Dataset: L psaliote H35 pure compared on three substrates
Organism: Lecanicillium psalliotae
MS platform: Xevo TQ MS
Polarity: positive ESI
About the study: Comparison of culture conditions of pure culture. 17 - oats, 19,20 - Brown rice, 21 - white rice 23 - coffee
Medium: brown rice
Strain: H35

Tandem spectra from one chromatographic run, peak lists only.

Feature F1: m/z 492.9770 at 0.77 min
<peaks>
269.0688 Th / 27
303.0083 Th / 32
308.0461 Th / 32
317.0057 Th / 89
331.0045 Th / 74
335.0362 Th / 88
344.9864 Th / 60
347.0350 Th / 36
362.9840 Th / 28
363.0293 Th / 43
366.9783 Th / 33
368.0046 Th / 55
373.9834 Th / 37
380.0015 Th / 29
380.9930 Th / 59
387.0226 Th / 40
391.0234 Th / 100
391.0681 Th / 35
405.0242 Th / 44
405.0407 Th / 88
414.9383 Th / 50
415.9811 Th / 36
429.0642 Th / 39
433.0283 Th / 40
445.9960 Th / 48
461.0015 Th / 29
464.9787 Th / 56
474.9998 Th / 34
</peaks>

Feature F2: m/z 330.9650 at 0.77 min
<peaks>
157.0061 Th / 17
174.9570 Th / 29
182.0299 Th / 21
183.0042 Th / 37
191.0053 Th / 38
197.0249 Th / 21
199.0152 Th / 19
199.9897 Th / 34
214.0286 Th / 22
242.0652 Th / 18
248.0216 Th / 31
250.0325 Th / 28
254.8659 Th / 32
258.9680 Th / 49
266.9988 Th / 17
273.8736 Th / 20
275.0172 Th / 22
285.0150 Th / 29
286.9585 Th / 28
288.0077 Th / 26
291.0078 Th / 26
293.0164 Th / 70
293.0296 Th / 100
293.0542 Th / 26
294.2243 Th / 21
311.0332 Th / 59
315.0081 Th / 17
317.0161 Th / 21
</peaks>

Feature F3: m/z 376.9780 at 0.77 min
<peaks>
181.0068 Th / 19
188.0208 Th / 24
199.9496 Th / 31
242.9683 Th / 21
248.2012 Th / 25
251.0796 Th / 21
259.1833 Th / 42
262.9760 Th / 38
274.0856 Th / 20
278.8289 Th / 18
289.0102 Th / 52
290.0238 Th / 22
291.0423 Th / 18
293.0299 Th / 19
294.9722 Th / 28
296.0540 Th / 28
303.0045 Th / 22
305.0270 Th / 24
311.0392 Th / 31
315.9628 Th / 25
316.9944 Th / 41
317.0090 Th / 100
321.0135 Th / 38
333.0186 Th / 28
335.0334 Th / 34
335.1638 Th / 51
361.0178 Th / 50
362.0273 Th / 20
</peaks>

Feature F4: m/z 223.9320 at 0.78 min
<peaks>
85.0262 Th / 5
97.9675 Th / 9
114.9959 Th / 16
129.0140 Th / 9
138.9949 Th / 7
139.0268 Th / 17
139.0348 Th / 23
140.9684 Th / 24
141.0158 Th / 20
141.9700 Th / 6
155.0273 Th / 5
157.0100 Th / 7
158.9710 Th / 11
158.9924 Th / 5
160.9603 Th / 10
165.0102 Th / 11
182.0216 Th / 7
183.0220 Th / 100
183.9307 Th / 7
184.0232 Th / 11
185.0028 Th / 12
185.0381 Th / 9
187.0117 Th / 7
187.0269 Th / 5
201.0332 Th / 8
207.0307 Th / 19
209.0073 Th / 5
209.0433 Th / 23
</peaks>

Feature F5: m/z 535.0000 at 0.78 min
<peaks>
293.0287 Th / 47
335.0367 Th / 33
387.0357 Th / 35
391.0291 Th / 66
400.9901 Th / 24
415.0077 Th / 33
415.0753 Th / 22
417.0384 Th / 62
418.0784 Th / 30
421.0403 Th / 25
423.3531 Th / 27
429.0351 Th / 38
429.0726 Th / 27
430.9690 Th / 22
433.0522 Th / 26
443.0574 Th / 100
464.4429 Th / 30
471.0610 Th / 36
472.0490 Th / 28
474.0570 Th / 76
475.0016 Th / 23
475.0792 Th / 38
489.0624 Th / 50
490.0591 Th / 32
492.0575 Th / 36
510.0613 Th / 32
520.0526 Th / 49
521.0640 Th / 24
</peaks>

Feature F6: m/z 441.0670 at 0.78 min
<peaks>
154.9711 Th / 4
159.0215 Th / 4
197.0098 Th / 5
231.0427 Th / 4
259.0263 Th / 4
293.9923 Th / 4
303.0076 Th / 58
304.0159 Th / 5
308.2613 Th / 4
309.0168 Th / 8
312.0167 Th / 7
317.0068 Th / 84
318.0107 Th / 13
321.0105 Th / 9
321.0274 Th / 5
330.0161 Th / 6
331.0029 Th / 100
332.0042 Th / 29
332.0240 Th / 4
333.0165 Th / 4
348.0254 Th / 5
359.0014 Th / 4
364.9880 Th / 4
368.0647 Th / 4
377.0089 Th / 13
387.9997 Th / 5
391.0359 Th / 7
405.0562 Th / 4
</peaks>

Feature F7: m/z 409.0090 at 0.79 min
<peaks>
150.9839 Th / 4
236.9967 Th / 7
249.0188 Th / 4
249.0333 Th / 5
261.0271 Th / 5
277.0286 Th / 16
292.9871 Th / 10
293.0207 Th / 28
303.0074 Th / 19
305.0251 Th / 11
307.0379 Th / 11
317.0041 Th / 6
319.0048 Th / 6
321.0180 Th / 91
322.0144 Th / 10
323.0340 Th / 4
331.0024 Th / 21
335.0315 Th / 19
336.0354 Th / 4
347.0373 Th / 3
349.0132 Th / 27
350.0139 Th / 4
358.9981 Th / 16
363.0359 Th / 6
377.0086 Th / 100
378.0063 Th / 5
391.0216 Th / 15
392.0206 Th / 4
</peaks>

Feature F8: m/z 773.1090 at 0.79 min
<peaks>
403.0230 Th / 21
470.9528 Th / 31
494.9970 Th / 21
508.9926 Th / 18
513.0298 Th / 20
548.9990 Th / 23
550.4744 Th / 23
556.0029 Th / 17
561.6821 Th / 25
597.2545 Th / 18
600.9083 Th / 27
601.9672 Th / 35
602.0113 Th / 34
605.0059 Th / 39
633.0070 Th / 22
647.0124 Th / 47
648.0087 Th / 19
661.0035 Th / 100
661.9974 Th / 28
662.4630 Th / 26
668.9494 Th / 17
680.4822 Th / 27
708.0163 Th / 24
717.0319 Th / 24
729.7990 Th / 27
745.0255 Th / 78
745.0462 Th / 39
746.0370 Th / 76
</peaks>

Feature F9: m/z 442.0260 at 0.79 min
<peaks>
236.9912 Th / 6
263.0087 Th / 6
277.0389 Th / 5
289.0073 Th / 12
293.0244 Th / 12
295.0067 Th / 5
303.0056 Th / 47
304.0113 Th / 7
305.0209 Th / 8
317.0078 Th / 81
319.0419 Th / 9
321.0167 Th / 26
322.0271 Th / 7
324.9650 Th / 5
328.1018 Th / 9
331.0029 Th / 100
332.0079 Th / 22
333.0188 Th / 5
347.0344 Th / 27
349.0063 Th / 7
361.0152 Th / 9
377.0106 Th / 38
378.0167 Th / 8
379.9857 Th / 13
403.0195 Th / 12
405.0386 Th / 15
415.0627 Th / 7
422.0441 Th / 7
</peaks>

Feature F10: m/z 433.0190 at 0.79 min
<peaks>
236.9948 Th / 3
249.0333 Th / 4
265.0353 Th / 3
277.0301 Th / 10
292.9857 Th / 5
293.0211 Th / 13
303.0039 Th / 5
303.0153 Th / 3
305.0242 Th / 5
307.0410 Th / 4
317.0266 Th / 4
321.0183 Th / 79
322.0231 Th / 4
331.0020 Th / 5
333.0307 Th / 3
335.0165 Th / 4
335.0343 Th / 18
336.0437 Th / 3
339.0274 Th / 4
344.9679 Th / 3
347.0366 Th / 3
349.0134 Th / 16
358.9976 Th / 10
377.0071 Th / 100
378.0111 Th / 12
389.0441 Th / 3
391.0251 Th / 7
395.0206 Th / 7
</peaks>

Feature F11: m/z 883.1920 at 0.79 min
<peaks>
345.0529 Th / 6
459.0206 Th / 5
617.1300 Th / 3
632.9984 Th / 5
648.0286 Th / 4
660.0089 Th / 4
660.9975 Th / 100
661.9941 Th / 30
663.0024 Th / 7
663.0330 Th / 7
678.9902 Th / 20
679.0318 Th / 8
697.0241 Th / 3
721.0204 Th / 43
721.9926 Th / 3
722.0290 Th / 6
733.0047 Th / 6
733.0424 Th / 6
735.0331 Th / 5
759.0273 Th / 4
760.0377 Th / 5
776.0657 Th / 7
804.0308 Th / 4
804.0857 Th / 3
807.0535 Th / 10
865.1258 Th / 3
868.0555 Th / 9
868.5213 Th / 5
</peaks>

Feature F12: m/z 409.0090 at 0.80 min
<peaks>
136.0618 Th / 49
181.0954 Th / 11
202.0378 Th / 8
231.1055 Th / 11
248.1249 Th / 12
258.0637 Th / 25
259.1343 Th / 8
276.0730 Th / 19
276.1050 Th / 10
277.1062 Th / 7
277.1432 Th / 8
278.0903 Th / 18
278.1271 Th / 100
279.1251 Th / 13
280.0956 Th / 9
307.0412 Th / 8
308.0451 Th / 7
317.0229 Th / 19
321.0188 Th / 16
335.0360 Th / 76
335.0533 Th / 14
336.0447 Th / 10
349.0106 Th / 8
363.0306 Th / 23
374.0089 Th / 12
377.0032 Th / 13
391.0117 Th / 21
394.1489 Th / 8
</peaks>
